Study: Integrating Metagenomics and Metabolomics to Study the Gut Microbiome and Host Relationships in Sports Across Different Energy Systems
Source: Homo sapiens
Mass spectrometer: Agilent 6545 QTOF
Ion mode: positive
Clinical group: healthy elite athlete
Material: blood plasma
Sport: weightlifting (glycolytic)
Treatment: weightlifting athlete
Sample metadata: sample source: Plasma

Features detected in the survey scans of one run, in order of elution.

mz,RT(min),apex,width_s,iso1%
107.085,14.06,7.0e3,4,-
587.217,14.06,6.9e3,4,-
77.039,14.06,6.6e3,5,-
187.097,14.06,5.4e3,3,-
123.080,14.06,5.2e3,5,-
141.091,14.06,4.8e3,5,-
247.133,14.06,4.5e3,4,-
117.054,14.06,4.4e3,3,-
333.171,14.06,4.2e3,4,-
251.128,14.06,4.2e3,4,-
194.118,14.06,4.2e3,55,-
99.081,14.06,4.0e3,4,-
81.070,14.06,3.9e3,5,-
57.070,14.06,3.7e3,5,-
69.070,14.06,3.6e3,6,-
135.080,14.06,3.6e3,5,-
97.065,14.06,3.3e3,6,-
117.070,14.06,3.1e3,5,-
99.044,14.06,3.1e3,6,-
103.075,14.06,2.9e3,4,-
335.185,14.06,2.9e3,4,-
543.345,14.06,2.3e3,4,-
60.045,14.06,2.1e3,4,-
131.085,14.06,1.7e3,9,-
67.055,14.06,1.6e3,7,-
129.091,14.08,8.4e3,5,-
87.080,14.08,4.6e3,5,-
85.028,14.08,4.5e3,5,-
544.362,14.08,2.9e3,4,-
187.112,14.08,2.7e3,5,-
102.092,14.08,2.6e3,21,-
93.070,14.08,2.5e3,6,-
117.091,14.08,1.9e3,4,-
55.055,14.08,1.9e3,7,-
150.113,14.08,1.6e3,10,-
585.375,14.08,1.2e3,62,-
141.114,14.09,1.8e3,61,-
271.320,14.09,1.4e3,18,-
746.568,14.11,4.5e3,44,-
485.113,14.11,2.1e3,8,-
887.502,14.11,1.2e3,15,-
489.355,14.13,7.4e3,6,29
449.364,14.13,6.6e3,5,-
415.322,14.13,2.7e3,5,-
618.423,14.13,2.1e3,7,-
520.312,14.13,2.1e3,6,-
905.482,14.14,4.4e3,59,-
702.538,14.14,3.8e3,9,-
431.352,14.14,3.4e3,5,-
448.350,14.14,1.7e3,26,-
479.369,14.14,1.5e3,4,-
309.203,14.14,1.4e3,6,-
619.424,14.14,1.4e3,5,-
800.671,14.14,1.3e3,27,-
658.511,14.16,3.2e3,11,53
93.956,14.16,1.8e3,15,-
298.366,14.16,1.5e3,16,-
866.496,14.16,1.4e3,11,-
497.325,14.16,1.3e3,4,-
577.410,14.16,1.2e3,7,-
121.065,14.18,5.1e3,13,-
344.262,14.18,4.8e3,6,-
281.154,14.18,3.3e3,4,-
890.528,14.18,2.2e3,42,-
755.600,14.18,1.4e3,11,-
251.047,14.19,3.4e3,5,-
574.395,14.19,2.2e3,7,-
575.396,14.19,1.8e3,8,-
600.468,14.19,1.3e3,16,-
335.295,14.21,7.7e3,7,26
465.357,14.21,7.6e3,5,36
297.083,14.21,7.3e3,11,-
225.043,14.21,6.5e3,4,-
371.102,14.21,6.5e3,4,-
445.121,14.21,4.1e3,9,-
149.045,14.21,3.4e3,5,-
352.340,14.21,3.4e3,9,-
207.033,14.21,3.3e3,9,-
355.070,14.21,3.3e3,4,-
425.363,14.21,3.2e3,8,-
798.597,14.21,1.9e3,37,-
799.537,14.21,1.8e3,30,-
283.264,14.21,1.7e3,50,-
374.304,14.23,6.8e3,7,32
541.388,14.23,4.9e3,4,-
279.232,14.23,4.8e3,8,-
521.421,14.23,3.7e3,5,-
352.357,14.23,2.7e3,6,-
277.217,14.23,2.4e3,10,-
485.352,14.23,2.4e3,11,-
223.169,14.23,2.1e3,22,-
812.549,14.23,1.5e3,11,-
728.562,14.23,1.4e3,8,-
101.060,14.23,1.3e3,10,-
125.000,14.23,1.3e3,8,-
788.558,14.24,2.3e3,13,-
774.628,14.24,2.1e3,23,-
205.122,14.24,1.8e3,6,-
512.414,14.24,1.4e3,13,-
227.202,14.24,1.4e3,10,-
